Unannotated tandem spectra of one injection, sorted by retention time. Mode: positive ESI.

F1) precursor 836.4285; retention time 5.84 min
101.0573 | 21.2
111.0423 | 56.1
117.0882 | 22.7
129.0521 | 52.5
159.0773 | 12.1
168.1078 | 13.6
177.1098 | 12.6
178.1134 | 12.6
183.1011 | 33.8
190.1165 | 12.1
201.1108 | 100.0
221.0761 | 12.1
225.1236 | 13.1
245.9368 | 12.6
255.1572 | 17.2
265.1629 | 26.3
273.1670 | 52.5
285.8490 | 13.6
401.2173 | 25.8
419.2211 | 17.2
423.2076 | 12.6
423.7149 | 13.6
429.1940 | 12.1
473.2750 | 29.8
491.2701 | 20.2
524.7892 | 13.1
556.3527 | 12.1
569.2555 | 12.1
601.3103 | 37.4
641.3086 | 17.7
729.3647 | 15.7
801.4283 | 76.3
802.4182 | 25.8
803.4281 | 24.2
819.4394 | 26.3
820.4420 | 15.2

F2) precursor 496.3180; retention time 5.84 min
95.0832 | 15.6
104.1057 | 33.5
117.0677 | 13.8
124.9974 | 41.9
166.0599 | 16.8
166.0837 | 14.4
171.0629 | 14.4
174.0638 | 14.4
177.0875 | 12.0
177.1118 | 17.4
184.0715 | 100.0
187.1619 | 12.0
193.0872 | 15.6
199.1230 | 16.2
201.0029 | 15.0
233.0495 | 15.6
244.2374 | 15.0
245.8433 | 13.2
260.1353 | 13.2
263.0680 | 13.2
265.1390 | 13.2
285.2778 | 13.2
286.1112 | 13.8
297.0594 | 24.6
297.2341 | 15.0
300.2099 | 12.6
328.2636 | 12.6
334.0886 | 15.6
365.1400 | 12.6
381.0686 | 14.4
395.2022 | 15.6
455.9911 | 15.0
461.2774 | 13.2
478.3289 | 28.2
479.3266 | 19.2
494.2977 | 16.2

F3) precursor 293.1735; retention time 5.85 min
98.9838 | 26.0
105.0319 | 9.2
129.0541 | 8.9
149.0620 | 5.5
152.9931 | 4.7
153.0296 | 100.0
154.0332 | 5.5
165.0783 | 5.7
167.0691 | 5.2
177.0880 | 5.2
183.0451 | 6.2
201.1096 | 11.4
202.1075 | 6.0
223.0849 | 6.2
237.2200 | 6.7
267.0418 | 6.0
273.1670 | 6.2
277.2126 | 9.9
283.0893 | 6.0

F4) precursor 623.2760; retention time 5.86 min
105.0295 | 9.0
107.0831 | 8.5
117.0891 | 43.2
124.0784 | 29.0
133.0830 | 100.0
135.0795 | 13.1
146.0911 | 16.2
153.0287 | 8.2
155.0956 | 31.6
157.1167 | 13.9
168.1029 | 15.7
175.0971 | 8.5
175.1305 | 15.7
177.1103 | 24.4
179.1044 | 8.0
188.1010 | 20.8
189.0461 | 10.3
190.1179 | 19.5
199.1231 | 15.7
203.1225 | 11.3
221.1338 | 39.1
233.1718 | 9.3
235.1596 | 11.1
259.1582 | 8.2
265.1594 | 14.4
273.1605 | 11.8
287.1743 | 10.3
293.1849 | 17.0
294.1888 | 8.7
295.6892 | 12.6
298.1706 | 8.7
337.1030 | 11.1
350.2023 | 8.2
427.0984 | 10.3
527.6533 | 9.8
588.1771 | 8.5

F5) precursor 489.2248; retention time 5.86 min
102.0647 | 28.7
105.0311 | 33.3
106.0364 | 24.2
108.0564 | 24.2
146.0889 | 27.6
152.1018 | 28.7
153.0268 | 25.3
168.1024 | 26.4
169.1017 | 31.1
171.0447 | 26.4
172.1099 | 27.6
173.0763 | 27.6
177.0876 | 47.1
179.0938 | 24.2
179.9996 | 24.2
188.1097 | 25.3
192.1063 | 24.2
195.1023 | 29.9
207.7760 | 27.6
222.0586 | 28.7
253.1033 | 25.3
270.1904 | 27.6
273.1678 | 26.4
284.1607 | 28.7
285.0025 | 24.2
287.2321 | 26.4
293.1862 | 29.9
294.1982 | 25.3
295.0248 | 43.7
314.0508 | 100.0
315.1592 | 26.4
320.1377 | 24.2
321.1024 | 26.4
335.2307 | 28.7
401.2102 | 26.4
487.2909 | 31.1

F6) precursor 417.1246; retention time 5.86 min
95.0463 | 36.6
103.0564 | 53.8
105.0336 | 38.5
127.1069 | 42.3
131.0689 | 36.6
171.1419 | 51.9
190.9727 | 40.4
223.0908 | 100.0
230.1057 | 44.2
235.2033 | 36.6
237.2200 | 36.6
240.0978 | 40.4
245.1393 | 48.1
248.8607 | 38.5
255.1952 | 36.6
261.0050 | 51.9
268.2755 | 44.2
273.0298 | 63.5
274.0308 | 36.6
277.1001 | 55.8
279.1226 | 40.4
301.2166 | 36.6
308.1455 | 44.2
321.1879 | 40.4
329.1046 | 40.4
330.0910 | 34.6
345.0889 | 38.5
357.0816 | 38.5
363.3188 | 40.4
383.1828 | 53.8
396.3748 | 40.4
401.2159 | 88.5
403.2252 | 44.2
415.0833 | 40.4
415.2342 | 30.8
415.2940 | 46.2

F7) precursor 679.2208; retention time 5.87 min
102.0670 | 8.7
107.0831 | 3.4
115.0722 | 3.3
117.0896 | 7.3
124.0788 | 8.9
131.0680 | 5.5
133.0838 | 11.5
144.0750 | 3.4
146.0928 | 3.7
155.0981 | 6.9
161.0922 | 5.8
164.1014 | 4.1
168.1037 | 5.5
175.1295 | 3.4
177.1100 | 20.0
188.1057 | 3.5
199.1228 | 7.3
221.1342 | 12.6
232.1286 | 3.2
234.1373 | 3.1
243.1503 | 3.9
263.1429 | 3.7
265.1642 | 5.9
309.1951 | 4.7
337.1017 | 46.2
338.1064 | 13.6
353.2272 | 5.9
365.1339 | 100.0
366.1355 | 20.8
371.2285 | 3.1
677.3342 | 3.5

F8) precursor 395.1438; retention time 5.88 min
89.0576 | 8.7
105.0333 | 7.0
106.0631 | 7.6
108.1060 | 9.0
117.0900 | 11.5
129.0555 | 6.5
145.0144 | 6.5
145.1207 | 100.0
146.1230 | 17.7
157.0079 | 6.5
163.0742 | 6.5
173.0319 | 6.5
175.1320 | 10.7
177.0890 | 33.2
193.1163 | 6.5
195.1204 | 12.7
201.1088 | 7.9
203.1793 | 6.5
215.0198 | 10.7
233.1554 | 9.3
251.0439 | 58.6
252.0466 | 10.4
261.1015 | 7.0
261.2268 | 7.0
267.0916 | 7.0
273.1645 | 11.8
277.0556 | 10.7
297.0869 | 7.6
297.1109 | 6.8
299.1362 | 9.0
321.0797 | 9.6
339.0959 | 11.8
356.0756 | 6.5
369.1974 | 7.3
377.3268 | 9.0
393.2250 | 9.3

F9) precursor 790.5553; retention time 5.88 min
115.0758 | 39.6
117.0899 | 47.5
133.0858 | 43.6
135.0824 | 42.6
168.1080 | 42.6
175.1312 | 63.4
177.1144 | 26.7
190.1153 | 27.7
199.1200 | 39.6
212.1318 | 43.6
215.1656 | 27.7
221.1369 | 29.7
225.0461 | 27.7
233.1745 | 59.4
237.1343 | 30.7
265.1637 | 36.6
287.1716 | 40.6
291.2118 | 100.0
292.2221 | 32.7
309.1834 | 45.6
309.6774 | 26.7
329.6917 | 26.7
337.0980 | 35.6
349.2545 | 29.7
369.0255 | 27.7
374.2303 | 28.7
397.2400 | 36.6
400.1243 | 27.7
403.7475 | 27.7
419.9828 | 31.7
465.3367 | 69.3
497.2328 | 27.7
532.5928 | 31.7
569.3269 | 36.6
773.5642 | 53.5
774.5682 | 83.2

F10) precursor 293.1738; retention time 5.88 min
98.9832 | 19.6
105.0324 | 10.1
105.0683 | 5.1
109.0632 | 5.1
118.0853 | 5.1
127.1070 | 5.1
129.0510 | 4.8
130.0603 | 5.1
137.0909 | 4.8
137.1328 | 6.7
143.0911 | 5.1
153.0298 | 100.0
154.0299 | 6.0
157.1225 | 5.3
185.0080 | 3.9
185.1146 | 3.7
189.1091 | 5.8
201.1074 | 9.7
201.1429 | 5.5
202.1462 | 5.1
223.0760 | 4.4
251.0485 | 4.8
257.1825 | 3.9
264.0784 | 4.8
274.8939 | 4.6
291.1203 | 4.4

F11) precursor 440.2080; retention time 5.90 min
101.0583 | 4.5
105.0311 | 16.8
123.0425 | 4.5
177.0892 | 100.0
178.0933 | 16.7
201.1101 | 3.5
229.1026 | 3.1
301.1624 | 12.8
302.1679 | 4.7
377.1911 | 3.8

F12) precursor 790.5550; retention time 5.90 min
115.0753 | 35.8
117.0894 | 50.8
129.0736 | 16.6
133.0840 | 21.9
159.1350 | 19.8
161.0973 | 16.1
166.0893 | 15.0
175.1292 | 61.5
177.1082 | 18.7
199.1224 | 15.5
219.1147 | 22.5
221.1384 | 17.1
230.1480 | 17.1
233.1712 | 100.0
264.8349 | 14.4
271.1685 | 15.0
273.2017 | 18.7
291.2153 | 52.4
301.1857 | 17.7
306.1712 | 16.1
314.8629 | 14.4
349.2558 | 66.3
350.2622 | 17.1
359.2263 | 16.1
377.7267 | 15.0
394.4377 | 16.6
399.2617 | 17.1
407.2993 | 47.6
463.1147 | 18.2
465.3422 | 28.3
466.3424 | 30.5
523.3724 | 22.5
581.4210 | 16.6
773.5603 | 65.8
774.5723 | 52.4
775.5687 | 17.1

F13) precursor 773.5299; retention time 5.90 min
115.0729 | 14.1
117.0903 | 72.2
118.0923 | 20.7
124.0765 | 10.4
133.0826 | 13.4
144.0750 | 9.4
146.0900 | 18.7
152.0577 | 9.7
175.1301 | 97.7
177.1104 | 32.1
178.1055 | 9.4
199.1246 | 19.7
215.1364 | 10.0
231.1597 | 11.0
233.1720 | 100.0
234.1794 | 11.7
251.1787 | 14.7
265.1670 | 9.7
280.1666 | 9.7
291.2131 | 52.5
292.2137 | 17.7
309.1900 | 11.4
315.3712 | 10.7
349.2575 | 18.4
350.2604 | 11.4
363.7586 | 10.0
367.2703 | 12.4
370.9031 | 9.7
390.7349 | 9.7
398.3327 | 9.7
407.3018 | 23.7
429.1757 | 20.4
465.3412 | 20.1
523.3904 | 12.4
573.3583 | 10.7
771.7967 | 10.0

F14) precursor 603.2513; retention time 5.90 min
102.0662 | 14.6
105.0321 | 24.0
113.0564 | 20.5
117.0919 | 28.3
124.0795 | 27.2
131.0667 | 13.4
133.0826 | 22.4
135.0721 | 13.8
137.0630 | 13.0
146.0935 | 51.6
163.0728 | 22.4
168.1062 | 15.7
175.0950 | 16.1
175.1329 | 18.5
177.1107 | 55.5
179.1037 | 20.5
190.1186 | 22.4
199.1231 | 33.9
212.1308 | 17.7
219.1206 | 16.9
221.1374 | 34.6
233.1699 | 15.0
243.1451 | 13.8
254.1432 | 15.0
261.1064 | 56.7
262.1119 | 19.3
265.1657 | 20.5
266.1578 | 19.7
309.1843 | 31.1
315.1664 | 14.2
331.4014 | 13.0
336.1633 | 13.0
365.1333 | 100.0
366.1349 | 20.5
377.1931 | 14.6
397.2491 | 24.0

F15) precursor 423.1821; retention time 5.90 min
91.0537 | 5.5
101.0586 | 12.4
105.0316 | 20.1
106.0385 | 5.7
111.0444 | 5.5
116.0546 | 7.5
119.0920 | 6.6
146.0962 | 5.7
151.0884 | 5.7
162.0956 | 7.5
163.1173 | 6.9
167.0331 | 5.5
171.1356 | 5.7
177.0890 | 100.0
178.0920 | 9.2
189.1610 | 6.3
195.1273 | 6.6
197.0092 | 5.7
208.1373 | 7.2
231.0628 | 9.8
233.1406 | 7.8
247.1106 | 6.9
301.1677 | 15.2
302.1671 | 10.1
322.3091 | 14.9
323.3080 | 9.5
331.1409 | 6.9
353.2039 | 6.9
357.1982 | 5.7
363.1484 | 5.7
365.1270 | 9.8
366.1378 | 8.6
385.2367 | 6.6
386.2558 | 11.2
389.2939 | 6.0
415.2374 | 6.6

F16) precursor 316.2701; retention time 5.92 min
105.0318 | 29.1
106.0844 | 37.8
107.0400 | 3.0
107.0852 | 3.8
108.0915 | 3.4
132.9786 | 3.4
149.0581 | 100.0
150.0581 | 7.0
163.0727 | 6.2
167.0768 | 3.0
175.0106 | 7.2
176.0131 | 3.4
177.0850 | 3.4
209.0619 | 3.5
217.0419 | 3.4
240.9705 | 3.0
243.0768 | 4.6
247.1231 | 3.7
255.2263 | 25.6
256.2373 | 3.0
257.2287 | 3.5
298.2699 | 5.8
314.1700 | 5.0
314.2916 | 3.4

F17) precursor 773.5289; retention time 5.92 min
105.0320 | 7.0
115.0722 | 16.6
117.0891 | 84.6
124.0791 | 11.6
131.0676 | 8.4
133.0856 | 13.1
161.0948 | 7.9
175.1304 | 100.0
176.1344 | 8.8
177.1099 | 19.5
188.1015 | 6.8
221.1335 | 10.4
233.1729 | 83.2
234.1772 | 8.8
243.1450 | 12.2
244.1629 | 8.4
265.1581 | 8.8
283.1662 | 8.8
291.2146 | 72.3
296.1896 | 6.6
296.6963 | 7.9
309.2212 | 7.0
349.2564 | 20.6
355.2094 | 6.8
365.1317 | 19.0
397.2382 | 7.7
407.2976 | 21.8
408.2986 | 8.6
427.1059 | 13.1
428.1119 | 15.0
429.1812 | 14.3
430.1799 | 11.3
458.9464 | 7.3
465.3414 | 18.8
523.3878 | 11.1
541.3763 | 7.0

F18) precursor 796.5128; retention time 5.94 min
115.0778 | 31.7
133.0847 | 51.2
139.0743 | 34.1
146.0907 | 32.9
166.0889 | 32.9
175.0941 | 34.1
175.1317 | 62.2
175.9996 | 30.5
177.1088 | 100.0
230.1419 | 30.5
232.1217 | 30.5
250.1583 | 31.7
251.0799 | 35.3
265.1649 | 62.2
273.1625 | 34.1
301.8311 | 31.7
305.8407 | 30.5
309.2016 | 47.5
318.7057 | 32.9
319.1957 | 31.7
332.2161 | 30.5
360.8144 | 31.7
379.7192 | 32.9
429.2413 | 32.9
433.7511 | 32.9
440.0719 | 31.7
447.3041 | 40.2
467.7967 | 32.9
500.7900 | 35.3
561.3300 | 31.7
573.3602 | 30.5
711.4453 | 31.7
792.5933 | 62.2
793.5919 | 69.5
794.1039 | 31.7
794.5801 | 51.2

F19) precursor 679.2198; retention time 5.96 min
102.0663 | 8.5
108.0853 | 5.4
117.0879 | 8.3
124.0792 | 7.1
131.0665 | 3.6
133.0834 | 17.7
157.1179 | 4.5
168.1037 | 3.9
175.0919 | 4.2
175.1293 | 5.5
177.1119 | 12.0
190.1192 | 5.6
191.0744 | 4.1
199.1208 | 7.3
204.7778 | 3.6
212.1305 | 7.3
221.1353 | 12.5
233.1700 | 5.0
243.1499 | 5.2
250.1577 | 4.9
263.1490 | 3.7
265.1647 | 4.6
274.1823 | 3.2
282.1735 | 3.7
337.1028 | 74.8
338.1084 | 13.6
339.1041 | 6.4
357.7733 | 3.3
357.8936 | 3.5
365.1333 | 100.0
366.1379 | 36.5
367.1346 | 4.7
435.2127 | 4.9
478.2976 | 3.4
617.3794 | 4.5
677.4003 | 3.6

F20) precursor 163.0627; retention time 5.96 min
101.9473 | 8.5
105.0318 | 100.0
106.0369 | 17.0
129.0219 | 5.8
131.0848 | 7.7
137.0932 | 8.1
147.0276 | 8.9

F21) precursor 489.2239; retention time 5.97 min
105.0357 | 28.3
129.0532 | 21.2
133.0910 | 27.4
154.0327 | 20.3
155.0980 | 26.6
165.1243 | 18.6
168.1321 | 17.7
175.1251 | 18.6
177.0900 | 18.6
177.1145 | 19.5
202.0161 | 19.5
211.1801 | 22.1
221.0732 | 18.6
247.8800 | 22.1
250.9570 | 18.6
254.1450 | 18.6
273.1626 | 22.1
274.9597 | 19.5
278.2431 | 20.3
295.1974 | 26.6
296.0425 | 69.9
303.2386 | 22.1
314.0533 | 28.3
327.2773 | 21.2
337.1043 | 19.5
340.1079 | 19.5
356.7173 | 26.6
401.2124 | 23.0
403.2321 | 20.3
443.1518 | 20.3
454.3665 | 21.2
473.2739 | 100.0
486.2249 | 29.2
487.1936 | 44.2
487.2463 | 19.5
487.3033 | 48.7

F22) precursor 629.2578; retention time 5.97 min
102.0658 | 14.9
117.0888 | 4.3
118.0946 | 6.1
124.0799 | 6.4
133.0830 | 9.9
146.0922 | 6.5
155.0974 | 5.3
168.1042 | 4.3
175.1321 | 4.3
177.1102 | 17.3
190.1152 | 6.9
199.1235 | 9.2
210.1169 | 5.6
221.1356 | 14.3
243.1522 | 6.1
251.1492 | 4.1
253.1489 | 4.2
261.1625 | 4.2
265.1637 | 5.6
270.8444 | 4.5
277.0869 | 5.0
292.8255 | 4.1
293.1886 | 4.1
295.6912 | 4.2
309.1887 | 5.4
315.1759 | 6.9
320.2159 | 5.3
327.1263 | 4.2
337.1028 | 100.0
338.1056 | 29.2
339.1100 | 4.6
340.1142 | 5.4
416.2629 | 4.3
441.2655 | 4.5
611.3967 | 5.0
618.9116 | 4.2

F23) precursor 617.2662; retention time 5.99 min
102.0700 | 11.1
117.0903 | 29.9
124.0787 | 21.4
133.0861 | 100.0
134.0908 | 12.4
138.0750 | 12.0
155.0930 | 23.5
157.1197 | 22.2
168.1053 | 23.1
173.0841 | 12.4
175.1273 | 19.2
177.1093 | 26.5
186.1325 | 14.1
199.1237 | 23.1
204.0956 | 11.1
210.1124 | 26.1
215.1247 | 11.5
221.1377 | 24.8
229.1386 | 11.1
233.1861 | 12.8
235.1575 | 11.1
235.7921 | 11.5
243.1487 | 18.8
256.2030 | 13.7
265.1594 | 20.1
276.1562 | 11.1
279.8139 | 12.8
283.2331 | 11.5
289.1053 | 11.5
298.1672 | 11.5
325.2699 | 15.0
361.8688 | 14.5
366.2236 | 13.2
397.2372 | 17.1
419.7179 | 11.5
441.2488 | 15.4

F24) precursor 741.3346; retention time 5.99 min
117.0902 | 44.9
124.0768 | 31.4
131.0689 | 33.7
133.0846 | 100.0
144.0773 | 37.1
155.0945 | 65.1
157.1001 | 31.4
157.1216 | 30.3
159.0999 | 30.3
168.1140 | 31.4
175.1294 | 68.5
177.1111 | 60.7
199.1222 | 86.5
221.1339 | 43.8
233.1754 | 39.3
251.0736 | 35.9
259.1558 | 31.4
265.1648 | 55.0
280.6892 | 37.1
287.1801 | 37.1
291.2058 | 31.4
293.7448 | 32.6
294.1811 | 31.4
309.1877 | 41.5
317.1884 | 33.7
365.1514 | 31.4
369.8087 | 33.7
409.3756 | 34.8
411.2321 | 33.7
473.8925 | 33.7
477.9608 | 39.3
481.7891 | 32.6
497.2681 | 32.6
543.2286 | 33.7
544.2279 | 49.4
739.4942 | 44.9

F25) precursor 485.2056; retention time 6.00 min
102.0477 | 57.6
112.0882 | 81.8
121.0644 | 81.8
133.0912 | 90.9
137.1351 | 60.6
141.1145 | 57.6
142.1105 | 87.9
146.1249 | 72.7
163.0665 | 60.6
178.9927 | 60.6
185.1059 | 63.6
196.1255 | 69.7
199.1269 | 87.9
207.0974 | 66.7
215.0256 | 81.8
227.1626 | 57.6
230.1117 | 72.7
242.1880 | 60.6
252.1048 | 66.7
265.1779 | 60.6
270.2296 | 75.8
293.1780 | 72.7
305.1978 | 75.8
312.0820 | 78.8
328.1231 | 63.6
337.2102 | 69.7
339.1699 | 90.9
341.1010 | 100.0
349.2691 | 75.8
350.2135 | 78.8
415.6506 | 66.7
431.7576 | 78.8
447.9267 | 60.6
453.2611 | 60.6
482.3959 | 63.6
483.3614 | 60.6

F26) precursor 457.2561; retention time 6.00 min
105.0298 | 51.1
113.1093 | 28.9
115.0728 | 25.6
121.0636 | 23.3
123.0404 | 28.9
129.0555 | 24.5
137.0606 | 23.3
137.0955 | 28.9
142.1153 | 23.3
158.1134 | 26.7
161.1301 | 27.8
174.0716 | 25.6
175.0146 | 25.6
177.0899 | 100.0
185.0086 | 32.2
189.1609 | 23.3
201.1439 | 25.6
218.0271 | 26.7
218.0829 | 25.6
219.2236 | 23.3
233.1854 | 24.5
233.7815 | 30.0
241.1513 | 28.9
243.0954 | 26.7
265.1196 | 25.6
271.1619 | 27.8
275.0850 | 24.5
284.1205 | 24.5
303.0516 | 26.7
358.2058 | 27.8
362.1374 | 27.8
401.2487 | 25.6
415.1765 | 32.2
421.2875 | 24.5
454.1960 | 45.5
455.2781 | 40.0

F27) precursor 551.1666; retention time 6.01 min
105.0317 | 47.9
106.0319 | 5.1
111.0717 | 4.7
113.1050 | 6.9
124.0790 | 5.1
131.0825 | 4.7
137.1048 | 5.5
149.0575 | 100.0
150.0582 | 9.3
151.1128 | 5.1
177.1154 | 7.7
178.1107 | 7.3
188.0981 | 6.3
193.0835 | 36.3
194.0867 | 6.1
199.1272 | 5.3
206.7713 | 4.9
221.1362 | 4.9
228.0865 | 6.7
261.1058 | 9.3
277.2171 | 4.5
286.7168 | 4.5
309.1876 | 5.3
315.1486 | 4.7
323.1827 | 4.5
339.1991 | 4.9
341.0983 | 18.7
349.1947 | 4.9
355.1418 | 7.1
375.2295 | 4.9
385.1246 | 5.1
392.2216 | 5.3
481.0649 | 4.9
519.0133 | 5.5
519.8138 | 4.7
526.9847 | 5.1

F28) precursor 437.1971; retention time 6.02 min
105.0322 | 23.2
106.0357 | 4.8
115.0736 | 20.1
123.0422 | 5.0
177.0893 | 100.0
178.0917 | 11.4
315.1779 | 10.4
316.1777 | 4.2
377.1935 | 10.5

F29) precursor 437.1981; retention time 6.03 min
105.0316 | 16.1
115.0737 | 29.3
177.0891 | 100.0
178.0940 | 6.3
315.1783 | 11.6
377.1945 | 9.9

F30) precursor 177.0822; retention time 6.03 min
105.0322 | 100.0
106.0358 | 18.9
107.0358 | 4.4
115.9389 | 5.2
122.0061 | 4.4
123.0409 | 25.2
124.0463 | 4.6
136.0500 | 4.1
147.0335 | 4.4
167.0819 | 5.0
170.0296 | 5.4
170.0477 | 5.4
175.1356 | 5.2

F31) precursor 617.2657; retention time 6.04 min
133.0840 | 6.7
177.0884 | 7.6
317.2052 | 5.0
321.1075 | 100.0
322.1111 | 16.0
615.2754 | 4.5

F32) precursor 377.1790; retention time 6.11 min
101.0601 | 6.5
104.9685 | 6.5
105.0322 | 55.2
106.0356 | 7.6
111.0419 | 23.8
123.0405 | 10.3
129.0552 | 12.1
147.0711 | 6.5
165.0874 | 12.1
167.9750 | 9.3
177.0898 | 100.0
178.0936 | 29.3
183.1008 | 16.2
184.1025 | 13.4
195.1022 | 8.3
201.1096 | 13.1
235.0677 | 12.4
236.0794 | 7.9
255.1591 | 9.3
256.1618 | 6.9
270.0175 | 6.5
357.2434 | 7.2
371.2173 | 7.2
374.3073 | 7.2
375.2255 | 13.4

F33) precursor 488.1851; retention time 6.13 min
105.0334 | 10.2
129.0232 | 3.7
163.0747 | 3.7
177.0887 | 3.1
226.0837 | 4.9
241.0753 | 3.5
257.0677 | 8.0
258.0693 | 3.5
259.0878 | 6.7
275.0765 | 12.8
317.1310 | 100.0
318.1370 | 16.9
319.1312 | 5.5
320.1339 | 25.6
329.1295 | 3.5
347.1348 | 3.9
385.1125 | 7.1
403.1230 | 3.1
439.1625 | 5.0
453.3160 | 3.6
457.1725 | 20.0
458.1731 | 10.5
459.1773 | 3.3

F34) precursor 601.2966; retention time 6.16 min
101.0582 | 15.1
111.0430 | 32.0
112.0466 | 3.3
117.0899 | 3.3
129.0527 | 10.3
133.0843 | 4.3
165.0873 | 3.7
183.0980 | 5.4
201.1100 | 100.0
202.1131 | 11.9
221.1380 | 3.2
255.1575 | 6.9
261.1062 | 3.2
365.1341 | 11.0
401.2149 | 9.2
402.2166 | 4.5

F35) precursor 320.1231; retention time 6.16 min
109.0652 | 25.3
111.0436 | 45.8
111.9809 | 24.1
112.0440 | 28.9
119.0811 | 36.1
123.0108 | 24.1
129.0238 | 28.9
147.0517 | 34.9
160.9837 | 28.9
166.9985 | 44.6
186.0647 | 34.9
188.0633 | 34.9
194.0955 | 26.5
201.1076 | 26.5
207.0945 | 25.3
218.1739 | 30.1
220.0899 | 30.1
221.0371 | 25.3
227.0488 | 30.1
239.0526 | 25.3
257.0679 | 77.1
258.0726 | 30.1
263.2389 | 31.3
275.0783 | 100.0
279.0495 | 30.1
281.2458 | 37.3
285.0596 | 28.9
291.1269 | 26.5
293.0841 | 38.5
293.1080 | 44.6
297.0676 | 39.8
299.2633 | 26.5
303.2351 | 27.7
308.2096 | 33.7
310.1988 | 30.1
314.1295 | 27.7

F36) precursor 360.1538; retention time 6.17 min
105.0324 | 36.5
163.0731 | 100.0
164.0769 | 10.9

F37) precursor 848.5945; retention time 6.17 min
115.0736 | 27.3
117.0569 | 15.3
117.0894 | 47.3
133.0832 | 56.0
147.0820 | 16.0
155.0683 | 18.7
155.0980 | 17.3
159.1375 | 30.7
175.1303 | 16.0
190.1247 | 17.3
221.1344 | 28.7
232.1247 | 16.0
233.1736 | 79.3
240.1379 | 16.0
253.1476 | 16.0
265.1672 | 16.0
291.2110 | 45.3
337.0897 | 16.0
349.2517 | 20.0
350.2656 | 16.0
353.2112 | 16.0
358.8872 | 19.3
365.2502 | 18.0
397.1114 | 24.0
407.2985 | 19.3
432.2411 | 17.3
465.3429 | 17.3
549.1218 | 17.3
581.4257 | 22.7
679.4131 | 16.7
698.7541 | 19.3
737.0895 | 17.3
831.6068 | 100.0
832.6141 | 24.0
833.6115 | 20.7
845.3002 | 17.3

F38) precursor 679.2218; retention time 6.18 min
102.0662 | 3.1
117.0885 | 3.1
133.0840 | 9.7
146.0912 | 7.2
155.0963 | 4.9
166.0929 | 3.1
175.1301 | 4.5
177.1101 | 16.4
190.1164 | 4.9
212.1288 | 4.9
221.1394 | 9.5
337.1018 | 43.7
338.1065 | 10.9
365.1335 | 100.0
366.1375 | 22.4
367.1404 | 4.8
367.2446 | 14.2
368.2457 | 4.9
397.2383 | 4.2

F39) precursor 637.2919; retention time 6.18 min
115.0745 | 32.5
117.0896 | 21.5
124.0775 | 46.0
133.0846 | 53.0
146.0918 | 28.5
168.1031 | 20.5
177.1097 | 100.0
199.1182 | 38.0
221.1361 | 23.5
222.1416 | 21.5
227.1219 | 19.0
233.7907 | 16.0
243.1473 | 20.0
247.1575 | 15.5
247.2090 | 20.0
265.1617 | 21.0
274.1735 | 21.5
287.1581 | 15.5
309.1917 | 31.5
319.1914 | 22.0
320.1947 | 18.0
322.1971 | 16.5
337.1016 | 77.0
338.1079 | 24.5
340.1043 | 19.0
355.2281 | 16.0
365.1314 | 21.0
367.2361 | 18.5
444.2758 | 16.5
485.2867 | 17.5
616.3481 | 15.5
629.0280 | 15.5
630.3969 | 22.0
634.3652 | 24.5
634.4211 | 23.5
635.4271 | 17.0

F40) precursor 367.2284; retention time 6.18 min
365.1344 | 100.0

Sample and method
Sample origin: Homo sapiens
Acquired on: maXis
Preparation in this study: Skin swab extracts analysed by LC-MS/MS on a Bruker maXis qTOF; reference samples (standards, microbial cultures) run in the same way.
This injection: material: skin swab
Project: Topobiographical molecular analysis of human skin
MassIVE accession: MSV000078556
